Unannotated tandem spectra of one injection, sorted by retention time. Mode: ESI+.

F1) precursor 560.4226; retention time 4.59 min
88.1135   8, 223.0543   8, 271.2104   6, 279.1188   9, 305.0379   8, 305.1337   17, 335.1765   27, 361.0950   23, 361.1946   56, 417.1585   100, 417.2595   20, 419.1601   18, 441.3069   7, 473.3202   77, 475.2212   11, 490.3353   8, 531.3763   30, 560.4216   20

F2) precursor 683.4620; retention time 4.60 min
335.1790   3, 361.1954   3, 417.1588   9, 473.3207   8, 510.1917   7, 511.1877   13, 512.1970   3, 513.2047   4, 560.4261   3, 567.2507   13, 621.3103   4, 622.3092   19, 623.3181   100, 625.3261   29, 625.4116   10, 642.3494   5, 642.4403   5, 683.4690   4

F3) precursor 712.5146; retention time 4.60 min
336.1830   3, 417.1609   5, 454.1304   4, 455.1350   4, 473.3166   5, 509.1863   3, 510.1911   13, 511.1933   19, 566.2504   6, 567.2548   16, 622.3185   17, 623.3186   100, 625.3221   19, 625.4061   8, 642.3470   3, 642.4382   5, 683.3777   5, 683.4793   3

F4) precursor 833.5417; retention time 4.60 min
455.1228   3, 509.1904   3, 510.1885   13, 511.1934   21, 512.2006   4, 566.2491   6, 567.2576   19, 621.3351   4, 622.3134   14, 623.3146   100, 625.3161   15, 625.3433   5, 625.4081   8, 642.3528   4, 642.4315   5, 683.3632   7, 712.4231   6, 833.5425   10

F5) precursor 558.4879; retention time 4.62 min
123.1168   4, 133.1032   5, 135.1193   4, 147.1167   3, 149.0234   100, 149.1285   4, 163.1494   3, 167.0397   9, 175.1492   6, 275.1603   13, 293.1726   7, 293.1841   6, 413.3403   4, 419.1813   7, 419.3184   68, 523.4580   18, 541.4504   8, 558.4871   8

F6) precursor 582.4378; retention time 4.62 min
129.0565   1, 159.0814   2, 215.1416   2, 223.0523   20, 241.0641   3, 271.2060   4, 279.1153   11, 297.1265   2, 335.1781   6, 397.0622   5, 413.3318   9, 419.3157   3, 431.3394   9, 453.1264   19, 509.1865   72, 523.4449   1, 565.2492   100, 565.4131   6

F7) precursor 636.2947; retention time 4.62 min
223.0525   10, 241.0651   2, 267.2709   2, 271.2061   3, 279.1175   7, 335.1754   4, 397.0591   3, 413.3263   12, 419.3132   2, 419.3310   2, 431.3412   12, 453.1226   15, 509.1877   60, 523.4492   2, 565.2482   100, 565.4123   6, 582.2723   2, 582.4261   2

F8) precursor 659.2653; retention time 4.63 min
223.0539   6, 241.0610   2, 271.2039   3, 279.1133   5, 335.1851   3, 397.0730   2, 413.3240   10, 419.3143   3, 431.3328   13, 453.1260   13, 509.1859   51, 558.4838   2, 565.2473   90, 565.4089   5, 565.4350   2, 565.4929   2, 569.2383   2, 659.2673   100

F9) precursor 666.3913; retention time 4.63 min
223.0535   4, 241.0653   1, 271.2034   2, 279.1126   2, 335.1815   2, 397.0480   1, 397.0677   2, 413.3273   7, 431.3431   7, 453.1240   9, 509.1882   36, 565.2469   62, 565.4011   2, 565.4280   4, 582.4208   2, 619.3135   1, 621.3113   38, 659.2672   100

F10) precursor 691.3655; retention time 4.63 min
71.0619   16, 223.0547   2, 271.2115   3, 279.1155   4, 335.1745   3, 413.3282   4, 431.3301   4, 453.1275   11, 509.1890   31, 551.5028   3, 565.2487   47, 565.4125   4, 582.4418   3, 619.3398   3, 621.3130   49, 659.2662   73, 666.3669   100, 691.3645   23

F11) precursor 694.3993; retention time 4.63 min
74.0980   21, 279.1141   1, 407.2553   1, 413.3239   2, 419.3091   1, 431.3353   3, 433.1441   1, 453.1261   4, 509.1866   16, 565.2487   19, 565.4171   2, 579.5352   28, 621.3133   31, 622.3126   1, 659.2741   34, 666.3708   49, 691.3685   18, 694.3992   100

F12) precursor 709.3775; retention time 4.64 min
88.1136   100, 89.0717   4, 89.1167   22, 509.1877   8, 565.2521   13, 579.5349   34, 621.3136   32, 659.2605   26, 666.3673   29, 691.3621   11, 694.4009   83, 694.5275   4, 707.1663   4

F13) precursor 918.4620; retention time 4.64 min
184.0708   2, 361.2732   5, 385.2781   4, 503.1830   17, 621.3133   4, 622.3116   5, 623.3221   5, 638.3383   2, 639.3225   2, 639.3453   2, 640.3494   3, 666.3521   2, 694.4014   5, 709.4197   100, 750.4067   2, 750.5084   15, 831.4301   5, 918.4620   37

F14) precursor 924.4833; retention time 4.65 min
301.1404   8, 503.1866   30, 621.3143   8, 622.3061   12, 623.3160   12, 639.3398   7, 640.3411   5, 643.2913   38, 647.5070   7, 709.4150   100, 750.4925   6, 750.5288   6, 831.4216   7, 831.4525   4, 918.4738   51, 918.5581   4, 921.4434   22, 924.4717   23

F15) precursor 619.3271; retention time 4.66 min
141.0702   1, 143.0845   1, 159.0800   1, 205.0415   2, 223.0521   32, 241.0610   5, 279.1166   6, 297.1220   2, 397.0602   7, 453.1239   23, 509.1857   100

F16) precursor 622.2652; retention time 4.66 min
215.1439   8, 223.0524   20, 224.0556   13, 271.2067   15, 272.2104   18, 279.1157   22, 280.1190   19, 335.1788   20, 336.1826   25, 397.0617   8, 398.0655   8, 434.1588   10, 453.1246   27, 454.1279   35, 509.1871   62, 510.1900   100, 565.2507   20, 566.2529   73

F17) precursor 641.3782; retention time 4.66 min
223.0530   5, 224.0563   3, 272.2099   2, 279.1162   3, 280.1191   4, 453.1261   4, 454.1296   7, 455.1284   3, 456.1335   3, 509.1866   4, 510.1915   13, 511.1925   10, 512.1951   14, 567.2535   5, 568.2587   14, 622.3192   10, 623.3192   4, 624.3200   100

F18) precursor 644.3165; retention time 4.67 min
223.0536   2, 224.0559   3, 225.0582   2, 280.1219   3, 281.1203   2, 336.1813   2, 337.1851   2, 454.1290   2, 455.1290   8, 456.1343   7, 510.1905   5, 511.1945   15, 512.1963   29, 567.2554   7, 568.2581   20, 623.3184   3, 624.3214   100, 641.3495   8

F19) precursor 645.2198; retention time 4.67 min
455.1300   5, 456.1316   3, 510.1907   4, 511.1944   13, 512.1949   23, 567.2590   5, 568.2580   17, 623.3266   3, 624.3195   100, 641.3338   5, 642.2503   2

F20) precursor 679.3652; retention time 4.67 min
59.0635   11, 621.3116   1, 624.3245   3, 644.2996   14, 645.3030   8, 677.1995   1, 679.3647   100

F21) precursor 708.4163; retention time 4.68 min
88.1136   15, 580.5400   1, 679.3667   15, 695.3991   1, 695.5052   13, 706.1595   2, 708.4163   100

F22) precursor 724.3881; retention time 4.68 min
102.1276   4, 103.1324   1, 621.3162   2, 622.3094   5, 623.3161   16, 679.3660   2, 683.2333   3, 708.4175   100, 719.2787   12, 719.3953   2, 719.5701   1

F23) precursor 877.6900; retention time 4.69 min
143.1164   9, 143.1546   23, 184.0763   3, 621.2950   5, 621.3322   5, 622.3152   10, 623.3195   23, 683.2457   9, 708.4121   100, 719.2802   4, 719.3054   3, 721.3098   6, 724.4132   31, 724.4568   8, 752.4445   37, 752.5654   4, 763.4100   4, 763.4512   6

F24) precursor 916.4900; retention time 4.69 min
335.1806   2, 509.1872   4, 565.2426   9, 621.3114   100, 622.3116   2, 623.3179   5, 638.3376   65, 683.2323   2, 708.4142   22, 719.2791   2, 724.4153   7, 752.4437   7, 763.5078   1, 763.6003   2, 916.4940   7

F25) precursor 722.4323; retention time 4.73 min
101.1078   1, 102.1286   15, 335.1786   1, 433.1542   1, 453.1219   1, 509.1864   2, 565.2489   2, 621.3112   36, 643.2937   23, 720.1288   1, 722.4292   100

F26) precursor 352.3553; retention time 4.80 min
59.0528   2, 74.0981   9, 115.0748   2, 175.1339   3, 267.2635   6, 267.2784   5, 270.2742   2, 284.3011   2, 289.2124   1, 339.1778   3, 339.3336   48, 339.3623   5, 340.1060   1, 340.2352   2, 340.2787   3, 340.3209   3, 340.3577   100, 352.3596   60

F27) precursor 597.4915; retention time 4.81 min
325.3088   2, 352.3581   1, 419.3157   3, 458.4160   16, 592.4538   100, 597.4837   13

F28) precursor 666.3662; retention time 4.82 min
325.3138   1, 419.3136   1, 419.3324   1, 458.4206   9, 565.2350   1, 592.4526   100, 597.4896   17, 621.3031   5, 621.3313   3, 649.3345   1, 659.2625   53, 659.4381   3, 666.3722   24

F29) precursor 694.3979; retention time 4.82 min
74.0981   7, 325.3188   2, 458.4189   9, 509.1872   2, 565.2374   2, 579.5362   19, 590.5613   2, 592.4536   100, 597.4904   17, 621.3120   18, 649.3408   2, 659.2699   37, 659.4656   2, 666.3690   38, 666.4885   2, 666.5350   4, 666.6107   2, 694.3962   44

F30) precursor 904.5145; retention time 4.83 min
207.9975   3, 385.2747   1, 387.2935   1, 696.5086   1, 697.5209   100, 719.4973   5, 817.4790   2, 882.5320   21, 904.5112   60

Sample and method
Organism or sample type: Mus musculus
Genotype: wild type
Material: retinal tissue
Time: 1 year old
Dataset: Metabolomics Workbench ST000682 - GNPS - Retinal tissue knockout to study efflux of cholesterol (AGCA1/G1 double KO - TY and LysM cre) - part II
